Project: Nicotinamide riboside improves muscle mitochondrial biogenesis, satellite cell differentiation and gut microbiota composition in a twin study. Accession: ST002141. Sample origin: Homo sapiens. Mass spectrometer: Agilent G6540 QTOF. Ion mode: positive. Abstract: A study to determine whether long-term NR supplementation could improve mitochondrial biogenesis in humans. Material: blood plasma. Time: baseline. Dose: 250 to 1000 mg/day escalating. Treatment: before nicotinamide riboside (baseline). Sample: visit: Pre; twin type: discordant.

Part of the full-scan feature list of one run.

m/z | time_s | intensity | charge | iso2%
716.559 | 41 | 3.1e3 | 1 | -
740.559 | 41 | 3.0e3 | - | -
758.572 | 42 | 6.8e6 | 1 | -
1516.137 | 42 | 3.6e5 | 1 | 84
756.556 | 42 | 2.8e5 | - | -
1542.150 | 42 | 2.2e5 | 1 | 89
1540.135 | 42 | 1.6e5 | 1 | -
1538.119 | 42 | 3.2e4 | 1 | -
184.074 | 42 | 3.1e4 | 1 | -
1514.117 | 42 | 2.8e4 | 1 | -
774.598 | 42 | 1.9e4 | - | -
754.540 | 42 | 1.7e4 | 1 | -
424.344 | 42 | 1.5e4 | 1 | -
1531.157 | 42 | 7.4e3 | - | -
1502.135 | 42 | 6.2e3 | - | -
718.572 | 42 | 5.9e3 | 1 | 51
125.000 | 42 | 5.2e3 | - | -
1500.134 | 42 | 2.4e3 | 1 | -
732.555 | 43 | 1.4e5 | 1 | 25
730.540 | 43 | 7.1e4 | 1 | -
195.123 | 43 | 3.5e4 | 1 | -
400.342 | 43 | 2.1e4 | 1 | -
706.539 | 43 | 1.9e4 | 1 | 11
432.281 | 43 | 1.7e4 | 1 | -
344.228 | 43 | 1.7e4 | - | -
476.308 | 43 | 1.7e4 | 1 | -
388.255 | 43 | 1.6e4 | 1 | -
1490.117 | 43 | 1.5e4 | 1 | 68
300.202 | 43 | 1.3e4 | 1 | -
398.327 | 43 | 9.9e3 | 1 | -
1488.102 | 43 | 7.7e3 | 1 | -
123.055 | 43 | 6.1e3 | - | -
212.150 | 43 | 4.8e3 | - | -
283.176 | 43 | 4.7e3 | - | -
1513.115 | 43 | 3.3e3 | - | -
126.091 | 43 | 3.2e3 | - | -
422.327 | 43 | 3.0e3 | - | -
239.150 | 43 | 2.8e3 | - | -
370.296 | 43 | 6.3e4 | 1 | -
185.129 | 43 | 4.6e4 | 1 | -
358.295 | 43 | 2.2e4 | 1 | -
372.311 | 43 | 2.1e4 | 1 | -
564.360 | 43 | 1.6e4 | - | -
608.386 | 43 | 1.5e4 | 1 | -
520.334 | 43 | 1.5e4 | 1 | -
652.411 | 43 | 1.1e4 | 1 | -
316.212 | 43 | 6.5e3 | - | -
704.524 | 43 | 5.4e3 | - | -
168.123 | 43 | 4.7e3 | - | -
250.180 | 43 | 4.3e3 | - | -
394.297 | 43 | 4.1e3 | - | -
678.507 | 43 | 4.0e3 | 1 | 18
396.310 | 43 | 3.0e3 | - | -
585.271 | 44 | 5.0e4 | 1 | 7
368.279 | 44 | 2.8e4 | 1 | -
750.543 | 44 | 1.7e4 | 1 | -
151.096 | 44 | 1.1e4 | 1 | -
1342.833 | 44 | 1.0e4 | 1 | 53
724.529 | 44 | 1.0e4 | 1 | -
752.556 | 44 | 8.2e3 | - | -
696.438 | 44 | 7.4e3 | 1 | -
749.533 | 44 | 6.0e3 | - | -
392.280 | 44 | 5.3e3 | 1 | -
740.465 | 44 | 4.5e3 | - | -
796.528 | 44 | 4.4e3 | 1 | -
1508.108 | 44 | 3.6e3 | 1 | -
379.250 | 44 | 2.8e3 | 2 | -
800.588 | 44 | 2.4e3 | 1 | -
184.170 | 45 | 1.6e4 | - | -
174.149 | 45 | 4.6e3 | - | -
726.541 | 45 | 4.6e3 | 1 | -
599.390 | 45 | 4.0e3 | 1 | -
423.277 | 45 | 3.6e3 | 2 | -
401.263 | 45 | 3.6e3 | - | -
163.087 | 45 | 3.0e3 | - | -
784.490 | 45 | 3.0e3 | - | -
344.280 | 45 | 4.8e4 | 1 | 3
356.280 | 45 | 1.5e4 | 1 | -
764.524 | 45 | 1.2e4 | 1 | -
114.091 | 45 | 7.6e3 | 1 | -
366.263 | 45 | 7.4e3 | 1 | -
445.289 | 45 | 3.3e3 | 2 | -
467.301 | 45 | 2.9e3 | 2 | -
802.594 | 45 | 2.8e3 | 1 | -
342.264 | 46 | 6.1e4 | 1 | -
774.568 | 46 | 2.3e4 | 1 | -
776.577 | 46 | 1.6e4 | 1 | -
300.290 | 46 | 3.7e3 | - | -
489.316 | 46 | 2.7e3 | 2 | -
193.098 | 46 | 3.0e4 | 1 | -
138.128 | 46 | 6.8e3 | - | -
740.522 | 46 | 6.3e3 | 1 | -
394.353 | 46 | 4.2e3 | - | -
330.263 | 47 | 4.1e3 | 1 | 35
748.539 | 47 | 3.1e3 | 1 | -
125.107 | 47 | 3.0e3 | - | -
340.249 | 48 | 8.5e3 | 1 | -
139.051 | 48 | 4.3e3 | - | -
663.454 | 48 | 3.3e3 | - | -
716.525 | 48 | 2.4e3 | 1 | -
338.342 | 49 | 1.2e4 | - | -
316.249 | 49 | 2.1e5 | 1 | 2
153.066 | 49 | 7.6e4 | 1 | -
328.249 | 49 | 3.8e4 | 1 | -
144.982 | 49 | 8.8e3 | - | -
228.196 | 49 | 3.4e3 | 1 | -
140.143 | 50 | 1.7e4 | 1 | -
438.379 | 50 | 4.7e3 | - | -
146.081 | 50 | 4.6e3 | - | -
338.233 | 51 | 6.9e3 | 1 | -
136.039 | 51 | 6.6e3 | - | -
284.295 | 51 | 3.1e3 | - | -
174.149 | 51 | 5.6e4 | 1 | -
250.181 | 51 | 1.8e4 | 1 | -
284.171 | 51 | 1.5e4 | - | -
267.144 | 51 | 7.4e3 | - | -
633.256 | 51 | 3.7e3 | 1 | -
339.345 | 51 | 3.3e3 | - | -
198.128 | 51 | 3.1e3 | - | -
314.233 | 52 | 8.7e4 | 1 | -
190.144 | 52 | 5.5e3 | - | -
146.980 | 52 | 4.5e3 | - | -
183.113 | 52 | 2.8e3 | - | -
303.236 | 52 | 2.6e3 | - | -
103.955 | 52 | 2.7e3 | - | -
124.112 | 53 | 3.6e3 | - | -
184.170 | 54 | 7.3e4 | 1 | 1
601.266 | 54 | 6.5e3 | 1 | 10
442.353 | 54 | 3.7e3 | 1 | -
160.097 | 54 | 2.8e3 | - | -
312.217 | 54 | 2.2e4 | 1 | -
96.044 | 54 | 5.8e3 | - | -
146.081 | 54 | 3.2e3 | - | -
435.235 | 54 | 2.7e3 | 1 | 16
452.395 | 54 | 2.6e3 | - | -
336.218 | 54 | 2.4e3 | - | -
121.051 | 55 | 6.4e3 | 1 | -
300.216 | 55 | 5.7e3 | 1 | -
156.138 | 55 | 5.5e3 | - | -
310.311 | 55 | 4.6e3 | - | -
136.112 | 55 | 4.1e3 | - | -
805.623 | 55 | 2.4e3 | - | -
371.326 | 55 | 2.4e3 | - | -
811.670 | 56 | 4.5e4 | 1 | -
813.683 | 56 | 2.3e4 | 1 | 13
236.165 | 56 | 9.3e3 | 1 | -
809.654 | 56 | 9.2e3 | 1 | -
799.668 | 56 | 4.2e3 | - | -
797.652 | 56 | 2.7e3 | 1 | -
416.336 | 56 | 2.6e3 | 1 | -
129.102 | 56 | 2.6e3 | - | -
288.218 | 56 | 1.4e5 | 1 | 2
785.653 | 56 | 1.6e4 | 1 | 30
316.122 | 56 | 5.5e3 | 1 | -
414.322 | 56 | 3.2e3 | 1 | -
416.338 | 56 | 2.9e3 | 1 | -
213.124 | 56 | 2.6e3 | - | -
310.202 | 57 | 1.3e5 | 1 | -
783.635 | 57 | 6.8e3 | - | -
172.134 | 57 | 3.0e3 | - | -
757.623 | 57 | 1.5e4 | - | -
150.059 | 57 | 9.5e3 | - | -
190.144 | 57 | 5.9e3 | 1 | -
759.632 | 57 | 5.4e3 | - | -
248.165 | 57 | 4.5e3 | 1 | -
86.060 | 57 | 3.4e3 | - | -
276.197 | 57 | 3.0e3 | - | -
116.107 | 58 | 5.6e3 | - | -
922.010 | 58 | 4.9e3 | - | -
202.181 | 58 | 3.7e3 | - | -
755.607 | 58 | 2.9e3 | 1 | -
412.307 | 58 | 2.6e3 | - | -
666.334 | 59 | 1.8e4 | 1 | 16
342.185 | 59 | 2.6e3 | 2 | -
199.109 | 59 | 6.7e3 | - | -
729.592 | 60 | 7.8e4 | 1 | 30
727.576 | 60 | 1.2e4 | 1 | -
310.311 | 60 | 4.3e3 | 1 | -
482.405 | 60 | 4.2e3 | - | -
241.094 | 60 | 2.9e3 | - | -
388.306 | 60 | 7.3e3 | 1 | -
386.291 | 60 | 6.8e3 | 1 | -
343.296 | 60 | 5.8e3 | 1 | -
717.590 | 60 | 5.2e3 | 1 | -
725.557 | 61 | 4.1e3 | 1 | -
715.575 | 61 | 3.5e3 | 1 | -
703.576 | 62 | 2.7e5 | 1 | 8
1404.127 | 62 | 2.6e3 | 1 | 87
286.202 | 63 | 2.8e5 | 1 | 2
61.039 | 63 | 2.5e4 | - | -
121.072 | 63 | 4.5e3 | - | -
701.561 | 63 | 1.7e5 | 1 | -
180.066 | 63 | 6.2e3 | 1 | -
184.073 | 63 | 3.6e3 | 1 | -
689.559 | 64 | 2.1e4 | 1 | 11
123.092 | 64 | 9.6e3 | - | -
193.098 | 64 | 2.8e3 | - | -
280.191 | 65 | 5.3e3 | 1 | -
675.544 | 65 | 6.7e4 | 1 | 10
673.528 | 66 | 1.8e4 | 1 | -
